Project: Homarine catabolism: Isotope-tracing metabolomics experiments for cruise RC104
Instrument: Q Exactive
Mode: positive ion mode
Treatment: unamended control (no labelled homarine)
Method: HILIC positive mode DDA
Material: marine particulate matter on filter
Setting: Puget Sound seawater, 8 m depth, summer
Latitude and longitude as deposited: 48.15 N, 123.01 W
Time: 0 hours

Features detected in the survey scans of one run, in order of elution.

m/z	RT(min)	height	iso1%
438.2959	2.36	1.9e4	-
368.2427	2.36	1.9e4	-
155.1065	2.36	1.8e4	-
285.2281	2.36	1.7e4	-
97.0652	2.36	1.6e4	-
222.1334	2.36	1.5e4	-
151.0865	2.36	1.2e4	-
209.1282	2.36	1.2e4	-
165.0909	2.36	9.4e3	-
137.0708	2.36	8.8e3	-
245.1493	2.36	8.4e3	-
380.1910	2.36	7.7e3	-
199.1691	2.36	6.7e3	-
285.1997	2.38	3.6e4	-
358.2066	2.38	3.4e4	-
204.1228	2.38	2.9e4	-
229.1544	2.38	2.7e4	-
294.1542	2.38	2.5e4	-
232.1541	2.38	2.5e4	-
326.1804	2.38	2.5e4	-
354.1754	2.38	2.4e4	-
227.1387	2.38	2.3e4	-
95.0859	2.38	2.3e4	-
120.0809	2.38	2.3e4	-
169.0857	2.38	2.2e4	-
322.1854	2.38	2.0e4	-
366.2270	2.38	2.0e4	-
152.1068	2.38	1.8e4	-
392.2426	2.38	1.8e4	-
123.0805	2.38	1.7e4	-
111.0443	2.38	1.7e4	-
112.0759	2.38	1.6e4	-
287.2325	2.38	1.6e4	-
368.1911	2.38	1.4e4	-
412.2688	2.38	1.3e4	-
318.2021	2.38	1.3e4	-
202.1072	2.38	1.2e4	-
230.1384	2.38	1.1e4	-
410.2531	2.38	1.1e4	-
400.2323	2.38	1.0e4	-
454.2278	2.38	9.9e3	-
166.1225	2.38	9.5e3	-
125.0598	2.38	8.1e3	-
161.0807	2.40	3.4e4	-
166.0861	2.40	3.0e4	-
257.0997	2.40	3.0e4	-
292.1386	2.40	3.0e4	-
117.0548	2.40	2.7e4	-
233.1494	2.40	2.7e4	-
274.1281	2.40	2.6e4	-
155.0701	2.40	2.6e4	-
278.1595	2.40	2.6e4	-
152.0704	2.40	2.3e4	-
274.1759	2.40	2.0e4	-
254.1595	2.40	1.9e4	-
172.0966	2.40	1.7e4	-
386.2530	2.40	1.7e4	-
86.0969	2.40	1.6e4	-
229.0704	2.40	1.6e4	-
156.1018	2.40	1.5e4	-
290.2069	2.40	1.5e4	-
210.1123	2.40	1.5e4	-
301.1043	2.40	1.5e4	-
228.1228	2.40	1.4e4	-
180.1017	2.40	1.4e4	-
149.0960	2.40	1.2e4	-
186.1123	2.40	1.1e4	-
434.2533	2.40	1.0e4	-
272.1700	2.40	1.0e4	-
370.2583	2.40	9.0e3	-
162.9843	2.40	7.3e3	-
219.1224	2.43	3.1e4	-
328.1598	2.43	2.2e4	-
315.3002	2.43	2.1e4	-
154.0861	2.43	1.7e4	-
358.2331	2.43	1.2e4	-
186.1851	2.43	8.1e3	-
165.0676	2.45	3.2e4	-
170.1174	2.45	2.5e4	-
264.1075	2.45	2.1e4	-
298.0965	2.45	1.5e4	-
142.0862	2.45	1.3e4	-
159.1126	2.45	1.2e4	-
318.1117	2.45	1.1e4	-
330.2634	2.45	1.1e4	-
233.1857	2.48	1.1e4	-
270.1543	2.48	9.7e3	-
124.0412	2.50	3.5e4	-
120.9724	2.50	2.0e4	-
111.0393	2.50	1.1e4	-
258.1810	2.50	1.1e4	-
106.9718	2.50	1.1e4	-
166.0497	2.50	9.8e3	-
274.0566	2.50	8.0e3	-
302.1706	2.50	7.8e3	-
222.1121	2.53	6.4e3	-
215.0885	2.55	1.1e4	-
205.1069	2.55	1.1e4	-
275.0906	2.55	9.8e3	-
202.9178	2.55	6.4e3	-
186.9439	2.57	1.8e4	-
212.0326	2.57	1.1e4	-
163.0327	2.57	9.3e3	-
226.9363	2.57	7.2e3	-
182.0235	2.57	6.7e3	-
122.0064	2.60	2.7e4	-
223.1174	2.60	1.3e4	-
137.9837	2.60	1.1e4	-
113.0711	2.60	9.0e3	-
225.1595	2.62	2.5e4	-
143.1542	2.62	1.7e4	-
87.0445	2.62	1.1e4	-
207.0589	2.65	7.7e3	-
193.1070	2.65	6.5e3	-
175.0963	2.67	2.9e4	-
521.3579	2.67	7.0e3	-
103.9558	2.67	6.6e3	-
102.0665	2.67	6.4e3	-
210.1334	2.70	2.2e4	-
166.0460	2.72	1.7e4	-
213.0938	2.72	6.7e3	-
176.1279	2.75	7.8e3	-
157.1698	2.75	7.0e3	-
228.1440	2.80	1.4e4	-
89.0714	2.87	2.2e4	-
83.0557	2.92	1.2e4	-
217.1066	2.92	1.1e4	-
167.0926	2.94	1.4e4	-
126.0549	2.97	7.2e3	-
97.0400	2.99	2.9e4	-
148.0965	2.99	1.0e4	-
213.0941	2.99	8.0e3	-
170.9697	3.07	6.7e3	-
126.0550	3.09	6.3e3	-
148.0966	3.12	1.1e4	-
217.1068	3.12	9.0e3	-
213.0940	3.12	6.7e3	-
192.1228	3.14	8.1e3	-
208.0828	3.17	9.0e3	-
485.3329	3.17	7.4e3	-
215.0887	3.19	7.8e3	-
83.0551	3.24	8.6e3	-
153.1021	3.29	9.5e3	-
219.1225	3.32	8.2e3	-
272.2581	3.32	7.1e3	-
246.0363	3.34	1.2e4	-
87.0558	3.34	7.9e3	-
215.0878	3.34	7.3e3	-
167.1541	3.37	9.3e3	-
302.3049	3.37	6.3e3	-
213.0936	3.39	6.2e3	-
155.0337	3.44	1.2e4	-
144.0654	3.44	8.0e3	-
82.0657	3.46	3.4e4	-
98.0604	3.46	6.9e3	-
157.0971	3.49	7.3e3	-
84.0579	3.51	3.4e4	-
279.0448	3.51	9.6e3	-
134.0811	3.51	9.1e3	-
121.0887	3.54	8.4e3	-
140.0817	3.54	6.8e3	-
95.0494	3.59	8.0e3	-
233.1858	3.59	7.3e3	-
162.9843	3.59	6.4e3	-
111.0555	3.61	2.3e4	-
284.2944	3.61	7.4e3	-
367.3314	3.66	8.4e3	-
404.0317	3.66	6.3e3	-
221.0952	3.71	8.1e3	-
227.1387	3.71	6.5e3	-
141.0657	3.74	7.2e3	-
222.0983	3.74	7.0e3	-
168.0654	3.74	6.8e3	-
223.1174	3.76	1.7e4	-
205.1069	3.76	1.3e4	-
372.2489	3.83	2.9e4	24
253.1121	3.83	1.4e4	-
116.0708	3.86	3.2e4	-
111.0443	3.86	7.2e3	-
145.0970	3.88	1.8e4	-
128.0706	3.88	1.3e4	-
158.0811	3.88	9.8e3	-
316.1879	3.91	9.7e3	-
176.0916	3.93	3.5e4	-
189.1232	3.96	2.5e4	-
190.0497	3.96	8.5e3	-
168.0687	4.03	6.7e3	-
207.0589	4.03	6.2e3	-
400.8869	4.06	1.1e4	-
188.0242	4.06	7.9e3	-
86.0969	4.06	6.6e3	-
296.0509	4.06	6.5e3	-
151.1157	4.08	8.8e3	-
242.1577	4.13	7.4e3	-
304.2478	4.13	7.1e3	-
210.0984	4.16	1.4e4	-
242.2224	4.16	6.5e3	-
127.0324	4.18	1.6e4	-
213.0941	4.21	9.3e3	-
215.0676	4.23	9.8e3	-
181.1697	4.23	7.8e3	-
80.9484	4.23	7.3e3	-
84.0579	4.26	3.5e4	-
219.1337	4.28	1.8e4	-
226.1283	4.31	3.4e4	-
215.1385	4.31	2.9e4	-
260.1602	4.33	9.9e3	-
202.2163	4.33	9.5e3	-
215.0889	4.33	9.4e3	-
194.0672	4.33	8.8e3	-
216.0962	4.33	8.6e3	-
294.2060	4.33	8.2e3	-
155.0674	4.36	7.9e3	-
104.1073	4.38	6.7e3	-
231.2509	4.38	6.7e3	-
254.1595	4.40	1.1e4	-
276.1075	4.40	9.7e3	-
199.1109	4.40	8.7e3	-
176.0351	4.40	7.5e3	-
163.0963	4.40	6.2e3	-
171.1378	4.43	6.8e3	-
268.1540	4.43	6.7e3	-
213.0934	4.43	6.3e3	-
89.0795	4.53	7.3e3	-
168.9459	4.60	1.4e4	-
213.0941	4.60	7.9e3	-
137.0684	4.60	7.3e3	-
141.0881	4.63	8.0e3	-
399.3939	4.63	7.4e3	-
352.3205	4.63	6.2e3	-
112.0620	4.66	1.7e4	-
115.0867	4.68	2.1e4	-
258.1696	4.68	1.3e4	-
680.4793	4.68	8.9e3	-
128.0819	4.68	6.3e3	-
128.0706	4.75	6.9e3	-
256.0587	4.78	1.2e4	-
288.2893	4.82	1.3e4	-
217.1585	4.82	7.1e3	-
232.1540	4.85	1.4e4	-
212.1643	4.85	6.9e3	-
108.0684	4.87	8.3e3	-
143.0814	4.92	9.2e3	-
269.1010	4.97	1.8e4	-
120.1020	4.97	8.9e3	-
246.2425	4.97	7.7e3	-
141.1133	5.00	2.3e4	-
174.1851	5.00	9.4e3	-
134.1175	5.00	7.2e3	-
148.9933	5.07	2.9e4	-
209.0518	5.07	1.9e4	-
330.2634	5.07	6.4e3	-
225.0292	5.09	9.7e3	-
216.0200	5.09	9.4e3	-
335.0281	5.09	6.3e3	-
123.9408	5.12	2.3e4	-
83.0560	5.12	1.6e4	-
131.0427	5.12	1.5e4	-
136.9708	5.12	6.5e3	-
165.0675	5.14	2.4e4	-
300.9975	5.14	1.3e4	-
489.0092	5.14	7.1e3	-
277.9216	5.17	1.9e4	-
168.0253	5.17	9.2e3	-
427.1076	5.17	7.9e3	-
192.9443	5.19	2.9e4	-
319.0542	5.19	2.4e4	-
119.0353	5.22	1.3e4	-
146.0810	5.22	6.3e3	-
260.1683	5.24	8.2e3	-
213.1595	5.24	7.5e3	-
349.1437	5.24	7.2e3	-
198.0793	5.27	3.2e4	-
231.0837	5.32	1.5e4	-
213.0942	5.32	7.1e3	-
208.9182	5.34	1.0e4	-
293.8954	5.37	9.0e3	-
129.0659	5.39	1.2e4	-
404.0317	5.41	1.2e4	-
230.0591	5.41	8.3e3	-
116.1071	5.47	2.2e4	-
83.0657	5.47	1.9e4	-
83.0559	5.54	1.7e4	-
137.9835	5.56	6.9e3	-
124.0951	5.64	9.9e3	-
362.8991	5.64	7.3e3	-
163.0326	5.64	6.2e3	-
157.0970	5.66	7.1e3	-
127.0325	5.66	6.7e3	-
215.0887	5.68	1.1e4	-
355.3678	5.71	1.1e4	-
220.1177	5.71	9.2e3	-
129.1386	5.73	1.1e4	-
137.6360	5.73	9.2e3	-
244.1905	5.73	8.4e3	-
213.1384	5.73	7.3e3	-
200.0487	5.76	2.5e4	-
196.0827	5.78	2.0e4	-
344.2984	5.78	7.7e3	-
168.1494	5.78	6.8e3	-
96.0641	5.81	7.6e3	-
335.0281	5.81	6.3e3	-
192.0090	5.83	7.7e3	-
211.1691	5.83	6.9e3	-
151.1229	5.85	6.6e3	-
420.3313	5.88	8.0e3	-
232.9366	5.88	7.4e3	-
232.9629	5.88	6.3e3	-
176.0351	5.90	3.2e4	-
171.0796	5.90	1.4e4	-
162.0759	5.90	1.1e4	-
229.1989	5.90	1.1e4	-
213.0941	5.90	7.5e3	-
196.0828	5.92	2.0e4	-
195.1225	5.92	1.1e4	-
151.0115	5.92	9.3e3	-
521.3578	5.92	7.2e3	-
289.1753	5.92	6.3e3	-
147.9591	5.95	1.3e4	-
158.0963	5.97	1.0e4	-
137.9691	6.00	1.3e4	-
132.0556	6.00	9.2e3	-
188.0243	6.00	8.3e3	-
212.0738	6.00	8.1e3	-
399.3575	6.02	1.0e4	-
217.1584	6.02	8.9e3	-
216.0663	6.02	8.7e3	-
344.2984	6.02	7.7e3	-
709.5140	6.02	6.4e3	-
124.0411	6.04	2.1e4	-
138.0241	6.04	1.8e4	-
275.1750	6.04	1.0e4	-
65.0267	6.04	9.2e3	-
121.0841	6.04	8.6e3	-
218.1538	6.04	7.2e3	-
147.0803	6.04	7.2e3	-
138.0248	6.07	2.5e4	-
138.0715	6.07	1.7e4	-
225.9365	6.07	1.6e4	-
428.2750	6.07	1.4e4	-
188.1279	6.07	9.8e3	-
146.1174	6.07	9.8e3	-
79.0422	6.07	9.0e3	-
172.1330	6.07	8.6e3	-
134.1174	6.07	7.2e3	-
162.9843	6.07	6.9e3	-
126.0913	6.07	6.6e3	-
212.1644	6.07	6.5e3	-
227.1621	6.07	6.4e3	-
146.0753	6.09	1.8e4	-
219.0795	6.09	1.4e4	-
493.3266	6.09	1.1e4	-
215.0880	6.09	1.1e4	-
296.0452	6.09	1.0e4	-
245.1493	6.09	1.0e4	-
258.2788	6.09	9.8e3	-
262.1434	6.09	8.7e3	-
138.0803	6.09	8.2e3	-
145.0719	6.09	7.8e3	-
82.8654	6.09	6.8e3	-
138.1690	6.09	6.7e3	-
93.0343	6.09	6.7e3	-
141.9546	6.09	6.5e3	-
137.6362	6.12	3.5e4	-
96.0448	6.12	3.3e4	-
138.4748	6.12	3.2e4	-
708.5104	6.12	1.4e4	-
91.0421	6.12	1.4e4	-
60.0578	6.12	1.1e4	-
168.0878	6.12	1.1e4	-
166.0722	6.12	1.0e4	-
213.1465	6.12	9.4e3	-
125.0903	6.12	8.7e3	-
181.1626	6.12	8.6e3	-
103.9558	6.12	8.6e3	-
278.2111	6.12	8.5e3	-
268.1539	6.12	8.1e3	-
113.0711	6.12	8.1e3	-
211.1439	6.12	7.3e3	-
239.1484	6.12	7.3e3	-
212.1491	6.12	6.7e3	-
138.4755	6.14	3.4e4	-
93.0577	6.14	2.2e4	-
178.0894	6.14	1.6e4	-
165.1385	6.14	1.2e4	-
126.0662	6.14	1.1e4	-
78.0343	6.14	1.1e4	-
153.0505	6.14	1.0e4	-
135.1016	6.14	9.9e3	-
213.0938	6.14	7.9e3	-
172.2057	6.14	7.8e3	-
172.1694	6.14	7.3e3	-
156.9331	6.14	6.4e3	-
173.1294	6.14	6.4e3	-
83.0748	6.14	6.3e3	-
138.0848	6.16	2.9e4	-
261.1206	6.16	2.4e4	-
195.1226	6.16	1.9e4	-
110.0603	6.16	1.2e4	-
475.2963	6.16	1.1e4	-
